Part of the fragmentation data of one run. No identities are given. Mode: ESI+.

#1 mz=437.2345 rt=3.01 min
95.073, 9
102.059, 13
121.061, 12
127.054, 7
136.070, 9
139.038, 11
149.058, 13
175.045, 8
181.047, 10
181.091, 8
215.021, 8
225.108, 10
226.106, 7
231.020, 9
231.089, 8
235.041, 9
237.093, 17
262.010, 7
269.116, 8
306.963, 8
435.229, 8
437.236, 100

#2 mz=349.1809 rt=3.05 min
81.066, 7
85.024, 8
103.052, 8
106.061, 39
109.018, 6
114.034, 7
118.060, 12
125.055, 19
137.069, 17
139.034, 29
147.020, 11
153.052, 100
154.056, 49
160.038, 8
170.059, 11
171.064, 8
174.049, 22
185.076, 64
186.080, 14
202.015, 9
259.082, 8
349.180, 85

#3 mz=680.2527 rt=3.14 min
337.103, 38
338.106, 9
365.134, 100
366.136, 24

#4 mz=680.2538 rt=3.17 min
337.101, 49
338.107, 8
365.134, 100
366.136, 23

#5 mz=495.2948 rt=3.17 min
100.069, 11
105.029, 21
155.116, 24
169.128, 12
215.020, 12
224.779, 12
239.121, 18
251.077, 10
251.129, 12
253.135, 14
265.091, 10
283.146, 21
337.102, 41
350.169, 12
421.218, 23
438.241, 16
452.250, 11
466.267, 66
467.272, 10
478.257, 26
479.238, 16
495.290, 100

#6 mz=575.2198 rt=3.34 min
170.136, 4
198.153, 5
226.074, 7
235.089, 6
261.110, 23
262.108, 7
263.077, 6
265.135, 6
336.069, 5
337.101, 100
337.289, 5
338.108, 26
339.103, 5
351.088, 4
365.135, 71
365.188, 5
366.135, 23
415.134, 5
442.207, 5
443.102, 4
452.176, 4
528.645, 5

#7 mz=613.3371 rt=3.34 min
105.037, 6
140.051, 6
167.067, 15
175.057, 7
175.072, 14
244.111, 5
249.111, 5
269.081, 6
295.145, 9
299.164, 6
301.106, 7
337.095, 13
347.148, 21
351.185, 7
351.216, 5
365.134, 22
366.135, 9
422.198, 5
436.157, 7
451.230, 5
498.261, 5
613.343, 100

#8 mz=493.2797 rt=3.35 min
98.089, 44
116.067, 29
121.099, 26
155.117, 42
159.111, 26
196.182, 32
207.115, 26
214.194, 27
225.090, 32
237.085, 32
251.067, 79
251.108, 32
252.067, 30
265.085, 100
277.137, 25
336.698, 30
345.251, 24
348.121, 26
371.135, 24
435.221, 34
437.230, 57
464.245, 50

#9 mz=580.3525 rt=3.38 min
133.080, 7
167.066, 6
169.057, 4
207.095, 16
251.068, 5
263.121, 7
265.139, 43
266.139, 6
267.155, 32
268.162, 9
337.104, 100
337.167, 5
338.104, 21
365.137, 8
366.137, 9
463.901, 4

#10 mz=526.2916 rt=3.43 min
123.076, 10
145.083, 10
151.033, 14
177.052, 11
249.064, 11
249.112, 16
250.063, 13
251.117, 14
267.156, 14
273.173, 11
281.132, 22
283.154, 10
308.097, 11
330.042, 10
337.099, 37
338.112, 11
339.063, 11
365.131, 12
389.086, 20
393.157, 11
479.240, 15
526.291, 100

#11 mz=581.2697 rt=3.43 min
133.081, 5
149.054, 4
167.064, 10
233.076, 6
267.120, 7
267.153, 90
268.157, 9
269.129, 6
269.169, 5
337.100, 100
338.104, 15
365.132, 8
387.137, 7

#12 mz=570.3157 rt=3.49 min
159.077, 4
181.049, 5
199.059, 4
217.069, 4
219.094, 4
231.092, 5
247.122, 3
249.109, 62
250.114, 8
254.151, 4
274.095, 4
281.133, 3
292.896, 3
327.166, 3
328.172, 4
365.140, 3
370.128, 4
377.128, 3
411.213, 3
418.050, 3
434.171, 3
570.317, 100

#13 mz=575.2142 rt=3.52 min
89.056, 8
103.031, 9
127.032, 8
130.050, 7
149.053, 14
181.119, 8
211.139, 11
223.066, 7
223.153, 9
227.157, 11
233.076, 16
261.109, 61
262.120, 15
263.124, 11
265.143, 19
337.103, 100
338.111, 22
365.132, 90
366.132, 17
427.223, 7
494.779, 8
575.211, 93

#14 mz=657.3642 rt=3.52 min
175.105, 4
199.065, 4
221.139, 5
245.112, 5
263.077, 4
288.193, 4
337.098, 9
338.103, 9
340.121, 4
345.136, 4
355.207, 4
380.026, 5
397.116, 5
435.083, 4
437.728, 5
462.136, 5
469.066, 4
548.142, 4
654.340, 26
655.163, 5
655.351, 19
657.364, 100

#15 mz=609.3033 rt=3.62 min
160.037, 4
267.155, 100
268.157, 15
293.137, 4
337.104, 4
365.134, 23
366.137, 5

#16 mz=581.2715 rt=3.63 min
267.154, 100
268.159, 15
337.102, 15

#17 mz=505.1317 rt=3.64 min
149.061, 5
162.023, 14
181.048, 18
189.087, 7
195.967, 5
217.073, 5
220.032, 8
223.068, 5
225.028, 6
241.084, 5
249.108, 7
261.109, 8
267.055, 5
267.153, 49
268.158, 6
283.147, 6
293.129, 11
297.076, 5
337.102, 6
340.133, 6
493.095, 7
505.126, 100

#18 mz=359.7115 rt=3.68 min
105.030, 51
106.031, 4
133.081, 12
149.059, 4
160.986, 11
163.072, 100
164.075, 10
177.107, 12
181.046, 24
196.083, 7
218.098, 5
227.106, 5
240.111, 5
251.077, 9
277.096, 4
303.114, 4
337.169, 5

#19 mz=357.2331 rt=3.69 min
89.054, 7
105.028, 17
133.081, 21
140.048, 6
163.071, 100
177.108, 12
189.980, 6
196.089, 6
197.009, 7
199.042, 7
209.096, 7
215.021, 9
218.095, 9
240.108, 6
241.073, 6
251.079, 12
265.166, 6
269.086, 6
294.067, 6
321.114, 7
337.168, 12
355.279, 13

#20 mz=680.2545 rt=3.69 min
337.103, 56
338.103, 8
365.135, 100
366.136, 22

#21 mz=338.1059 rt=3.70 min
98.974, 7
141.069, 8
153.060, 7
170.034, 7
177.040, 9
177.060, 9
178.998, 24
181.054, 9
186.085, 8
190.135, 9
192.041, 7
192.106, 9
213.092, 8
215.020, 100
215.069, 10
217.070, 17
251.081, 8
265.063, 11
279.019, 8
297.147, 9
311.980, 9
338.101, 17

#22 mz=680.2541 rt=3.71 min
337.102, 44
338.107, 12
365.133, 100
366.139, 20

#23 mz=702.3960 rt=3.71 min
81.063, 10
163.073, 29
164.077, 11
170.081, 11
177.094, 8
233.166, 9
261.104, 9
272.095, 9
365.131, 36
376.019, 10
381.012, 10
389.129, 14
397.176, 9
411.204, 8
438.047, 11
446.044, 10
459.202, 9
476.129, 9
494.160, 10
508.205, 9
542.080, 10
702.393, 100

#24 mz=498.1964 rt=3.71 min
181.046, 100
182.050, 13
199.057, 8
325.089, 13

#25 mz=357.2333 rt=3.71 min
99.041, 7
105.031, 84
129.098, 7
132.062, 7
160.988, 7
163.071, 100
167.108, 10
181.053, 14
183.097, 7
190.093, 6
199.076, 7
205.119, 7
215.026, 18
229.149, 7
256.051, 7
260.071, 7
311.175, 6
315.016, 7
315.049, 7
324.257, 8
327.081, 7
355.274, 10

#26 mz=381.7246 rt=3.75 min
89.055, 100
133.083, 70
144.075, 47
149.059, 36
163.079, 42
177.108, 100
181.046, 21
191.058, 20
191.103, 20
215.018, 37
221.139, 21
227.098, 22
240.078, 38
240.105, 42
251.070, 26
262.125, 23
267.086, 21
277.101, 28
283.176, 33
315.150, 25
337.165, 30
359.184, 54

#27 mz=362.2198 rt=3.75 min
105.029, 51
106.031, 4
136.111, 4
163.072, 100
164.074, 5
181.050, 4
194.057, 4
197.111, 6
199.128, 4
207.099, 5
233.035, 6

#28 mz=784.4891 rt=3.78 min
87.040, 6
89.056, 45
131.068, 7
133.082, 100
134.085, 23
151.082, 5
175.099, 12
177.109, 51
178.113, 7
219.123, 10
221.137, 24
309.185, 6
385.118, 6
416.044, 6
445.181, 8
485.284, 5
519.210, 6
573.361, 7
767.462, 46
768.468, 18
769.472, 5
784.494, 80

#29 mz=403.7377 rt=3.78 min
89.054, 50
105.029, 17
133.082, 100
134.084, 22
163.072, 16
167.065, 12
175.070, 13
177.108, 73
178.112, 11
179.068, 11
219.117, 13
221.129, 12
233.064, 12
239.147, 11
251.073, 14
277.089, 11
283.172, 20
283.230, 13
330.113, 12
331.123, 11
347.174, 12
365.128, 16

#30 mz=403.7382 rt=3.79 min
87.040, 15
89.056, 56
133.082, 100
134.085, 13
166.088, 17
167.066, 13
175.072, 10
177.109, 39
183.030, 8
195.120, 8
196.082, 10
218.096, 15
221.136, 20
233.070, 19
239.152, 12
240.113, 18
283.171, 17
303.146, 10
308.101, 11
330.109, 16
381.201, 16
383.143, 9

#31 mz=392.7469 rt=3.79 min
87.041, 17
89.056, 86
109.096, 20
123.054, 14
131.064, 15
133.084, 100
149.024, 25
177.111, 52
179.066, 15
181.045, 17
187.103, 15
191.073, 16
193.068, 32
207.063, 14
221.133, 17
223.085, 26
239.142, 16
247.095, 23
261.122, 23
275.164, 15
281.125, 17
311.116, 19

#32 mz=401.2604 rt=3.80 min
80.052, 15
89.056, 51
131.066, 19
133.082, 100
167.064, 20
177.110, 65
217.084, 20
221.132, 23
229.080, 13
262.124, 15
263.102, 16
264.077, 12
283.173, 14
287.146, 14
291.100, 23
315.087, 33
330.109, 47
331.109, 13
336.102, 13
368.123, 18
381.194, 20
383.148, 43

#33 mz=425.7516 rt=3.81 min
80.049, 35
89.053, 63
102.064, 32
106.055, 40
121.025, 30
133.081, 100
166.012, 27
167.069, 69
180.986, 39
193.079, 32
209.076, 31
215.087, 35
217.112, 54
234.113, 32
240.107, 37
241.129, 31
243.153, 30
267.075, 31
299.071, 32
301.052, 39
353.192, 28
365.145, 31

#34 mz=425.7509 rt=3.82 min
89.056, 66
105.069, 28
111.078, 25
133.082, 98
145.058, 21
167.068, 40
177.052, 26
177.112, 100
181.047, 33
200.099, 20
250.045, 20
255.117, 17
281.040, 17
283.169, 38
285.099, 22
285.182, 19
308.945, 19
332.069, 18
349.187, 20
379.161, 17
403.722, 23
423.200, 18

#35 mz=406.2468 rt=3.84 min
89.055, 21
123.041, 15
133.083, 97
167.068, 10
168.098, 8
174.073, 12
177.106, 9
181.052, 11
223.084, 8
225.097, 9
233.071, 8
257.043, 12
257.085, 8
267.031, 11
272.146, 100
273.151, 21
278.091, 8
283.174, 9
289.083, 11
312.125, 10
342.113, 9
403.726, 8

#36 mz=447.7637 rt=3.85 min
89.056, 45
102.067, 26
129.060, 16
133.083, 79
168.107, 20
177.109, 80
195.108, 17
205.068, 17
221.143, 21
235.107, 18
236.035, 17
265.164, 23
267.056, 21
283.170, 25
298.145, 16
313.090, 22
349.192, 17
370.084, 100
425.719, 21
445.180, 39
445.210, 39
446.199, 23

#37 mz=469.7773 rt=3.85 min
89.053, 17
99.043, 16
105.033, 16
131.066, 15
133.082, 86
177.111, 100
218.119, 13
221.140, 35
225.144, 16
229.154, 13
233.077, 34
261.107, 31
262.104, 18
267.140, 14
283.170, 20
284.175, 16
309.194, 13
355.199, 13
373.096, 13
391.111, 12
425.110, 16
467.227, 26

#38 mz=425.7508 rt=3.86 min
89.056, 79
102.064, 29
124.076, 14
131.068, 14
133.083, 100
163.072, 13
177.050, 9
177.108, 61
178.111, 26
179.127, 12
180.099, 10
181.102, 14
193.079, 11
195.118, 12
209.078, 11
221.134, 26
232.067, 11
237.049, 10
239.145, 10
283.168, 20
302.120, 9
307.124, 10

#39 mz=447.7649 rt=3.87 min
89.055, 61
102.062, 22
115.070, 15
133.081, 86
135.051, 30
145.149, 15
177.111, 66
188.098, 17
190.100, 14
221.135, 25
236.031, 47
261.101, 17
263.075, 14
283.170, 17
290.130, 14
305.085, 15
310.022, 14
370.081, 100
371.084, 16
419.216, 18
445.195, 29
446.226, 18

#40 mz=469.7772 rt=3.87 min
89.053, 61
133.082, 95
144.075, 29
151.032, 27
175.094, 31
177.108, 100
178.116, 20
199.091, 24
219.122, 44
221.135, 46
230.158, 32
261.259, 20
262.123, 24
283.171, 65
315.128, 21
337.113, 23
349.094, 23
375.190, 20
437.235, 24
464.251, 29
467.195, 23
467.234, 34

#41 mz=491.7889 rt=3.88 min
80.052, 10
89.056, 31
93.063, 11
133.082, 100
144.072, 18
145.082, 25
166.095, 11
175.121, 11
177.109, 57
226.152, 14
239.153, 13
263.080, 12
267.167, 11
276.092, 11
283.058, 11
283.172, 30
284.187, 19
305.100, 15
309.184, 13
311.203, 11
337.108, 13
431.229, 12

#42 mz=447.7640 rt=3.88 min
89.056, 38
124.074, 6
131.066, 8
133.082, 100
134.084, 10
144.074, 7
146.092, 11
166.086, 9
177.109, 77
178.117, 6
221.135, 23
236.033, 10
239.146, 14
240.114, 6
261.103, 8
262.131, 5
265.169, 5
283.172, 27
309.188, 8
331.169, 5
370.078, 6
425.719, 7

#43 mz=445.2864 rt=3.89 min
89.054, 26
102.062, 6
124.078, 7
131.069, 6
133.081, 100
134.085, 12
144.073, 8
146.091, 5
166.088, 7
175.095, 7
177.109, 49
179.128, 7
186.122, 5
210.114, 6
221.133, 24
233.074, 16
262.124, 6
263.077, 7
265.157, 7
283.173, 19
309.183, 5
393.205, 5

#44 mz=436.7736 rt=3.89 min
87.039, 10
89.055, 52
133.082, 100
146.088, 15
155.094, 7
166.080, 13
177.108, 40
178.116, 7
188.096, 11
195.120, 10
210.105, 9
211.092, 8
221.134, 9
245.063, 9
249.102, 8
251.124, 11
263.079, 14
263.128, 9
283.171, 7
327.206, 7
399.185, 10
435.224, 24

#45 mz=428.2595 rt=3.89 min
87.041, 9
89.059, 42
102.067, 15
110.073, 9
133.082, 100
134.086, 12
155.075, 9
177.107, 20
197.119, 9
203.127, 10
211.087, 12
221.145, 11
232.069, 41
234.081, 10
239.144, 12
245.067, 19
248.075, 10
249.111, 9
260.045, 12
261.036, 24
263.077, 42
281.088, 9

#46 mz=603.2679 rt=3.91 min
227.056, 15
245.066, 28
263.078, 69
264.080, 8
281.088, 9
365.132, 10
415.161, 100
416.165, 19
417.167, 5
433.169, 9

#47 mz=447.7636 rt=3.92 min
89.055, 43
107.047, 10
133.083, 100
134.086, 11
137.056, 17
177.109, 38
196.118, 13
210.113, 11
221.137, 15
233.082, 14
259.089, 33
261.112, 23
263.074, 15
268.094, 30
268.173, 10
283.170, 21
309.192, 12
389.170, 11
425.212, 12
431.217, 12
436.737, 10
446.230, 13

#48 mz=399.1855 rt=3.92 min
149.057, 6
173.054, 4
191.070, 8
193.069, 13
194.063, 6
211.083, 60
213.089, 7
229.090, 100
230.096, 13
231.090, 9
245.071, 15
247.099, 91
248.101, 15
249.098, 14
263.079, 5
337.181, 4
363.169, 4
381.179, 10
399.186, 12

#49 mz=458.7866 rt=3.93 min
80.049, 11
89.054, 31
90.059, 5
102.062, 5
117.086, 7
124.077, 6
132.070, 4
133.082, 100
175.103, 5
177.108, 49
188.100, 5
195.118, 5
210.105, 9
219.119, 6
221.136, 8
239.154, 6
263.083, 5
267.049, 5
283.169, 7
353.215, 7
401.182, 5
457.227, 11

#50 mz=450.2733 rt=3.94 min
87.042, 16
89.055, 58
102.063, 17
111.070, 10
133.083, 100
159.099, 14
177.112, 28
178.110, 19
178.160, 12
181.046, 10
233.075, 10
260.099, 12
268.095, 18
283.175, 10
290.100, 14
303.055, 16
327.160, 11
334.096, 17
368.661, 10
429.215, 9
448.249, 11
448.747, 17

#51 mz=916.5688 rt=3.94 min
87.040, 15
89.052, 6
113.055, 9
133.082, 100
134.087, 6
175.094, 18
177.109, 51
221.138, 19
263.148, 5
265.164, 13
309.188, 5
327.197, 6
337.109, 8
415.257, 6
441.269, 5
442.269, 5
503.308, 6
547.333, 5
573.348, 7
899.537, 29
900.542, 21
916.570, 78

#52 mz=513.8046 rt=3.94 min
89.055, 29
95.083, 10
133.082, 100
144.073, 16
155.098, 10
166.086, 18
175.097, 10
177.110, 69
178.114, 12
181.050, 20
221.137, 30
233.074, 8
263.080, 14
263.127, 8
265.162, 8
268.157, 7
283.174, 22
284.177, 12
337.102, 10
343.111, 7
416.145, 9
457.228, 8

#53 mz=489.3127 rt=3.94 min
89.055, 39
107.047, 13
133.082, 100
134.085, 12
155.097, 9
163.073, 10
173.073, 22
177.110, 65
201.065, 9
210.122, 9
221.133, 26
233.080, 17
243.113, 10
251.094, 9
260.104, 12
265.164, 10
268.092, 20
283.179, 19
397.235, 9
399.164, 18
409.183, 13
479.249, 9

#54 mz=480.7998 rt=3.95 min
89.056, 6
107.045, 100
108.049, 10
121.063, 6
131.048, 5
133.061, 20
133.083, 18
147.077, 11
161.090, 11
173.057, 5
177.110, 13
185.090, 5
187.108, 47
188.112, 9
221.135, 8
239.147, 5
251.090, 5
281.151, 35
282.153, 10
299.167, 9
337.111, 5
479.253, 6

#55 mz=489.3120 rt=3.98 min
89.054, 21
131.065, 6
133.082, 100
144.075, 8
155.096, 7
166.089, 5
175.092, 9
177.109, 59
178.112, 5
188.098, 4
199.122, 6
219.122, 6
221.135, 22
233.075, 8
239.145, 4
265.156, 5
279.062, 4
279.151, 4
281.135, 6
283.172, 12
309.189, 4
327.201, 7

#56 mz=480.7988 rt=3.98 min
89.054, 52
102.063, 9
107.044, 41
113.055, 6
124.077, 9
133.081, 100
134.085, 8
155.093, 8
175.094, 7
177.108, 79
178.111, 11
181.039, 8
187.106, 16
210.112, 9
221.136, 12
233.074, 8
239.146, 17
281.155, 8
283.169, 9
309.183, 7
371.227, 7
479.242, 17

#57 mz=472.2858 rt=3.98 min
89.054, 12
102.063, 6
105.026, 5
124.080, 4
133.082, 28
134.082, 5
149.056, 10
151.091, 7
177.109, 13
181.046, 7
233.074, 54
259.090, 5
261.106, 100
262.113, 11
263.122, 59
265.138, 20
268.097, 6
283.021, 5
283.103, 5
283.167, 12
327.070, 5
469.250, 8

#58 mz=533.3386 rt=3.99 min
89.055, 30
113.054, 9
133.082, 100
144.073, 15
177.108, 79
199.123, 10
221.135, 40
233.071, 24
265.170, 11
283.169, 13
309.191, 17
321.131, 10
321.165, 13
322.168, 9
323.146, 33
323.183, 17
325.125, 14
325.193, 27
337.097, 10
389.117, 9
525.818, 10
531.293, 10

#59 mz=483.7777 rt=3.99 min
87.038, 10
89.053, 19
90.060, 15
133.082, 100
134.083, 14
149.057, 9
151.035, 12
177.112, 56
181.046, 76
185.078, 33
207.051, 13
225.067, 9
233.079, 13
251.072, 16
265.086, 11
269.083, 20
283.170, 28
293.085, 33
380.118, 22
387.120, 14
431.117, 26
465.110, 11

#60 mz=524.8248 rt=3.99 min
133.082, 12
151.035, 5
153.052, 5
155.067, 5
177.108, 5
181.046, 100
185.078, 22
199.056, 7
325.089, 11
343.106, 7

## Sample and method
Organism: Homo sapiens
MS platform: maXis
Study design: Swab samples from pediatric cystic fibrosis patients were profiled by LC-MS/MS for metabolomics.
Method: maXis LC-MS/MS
Clinical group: pediatric cystic fibrosis
Title: Pediatric CF samples
MassIVE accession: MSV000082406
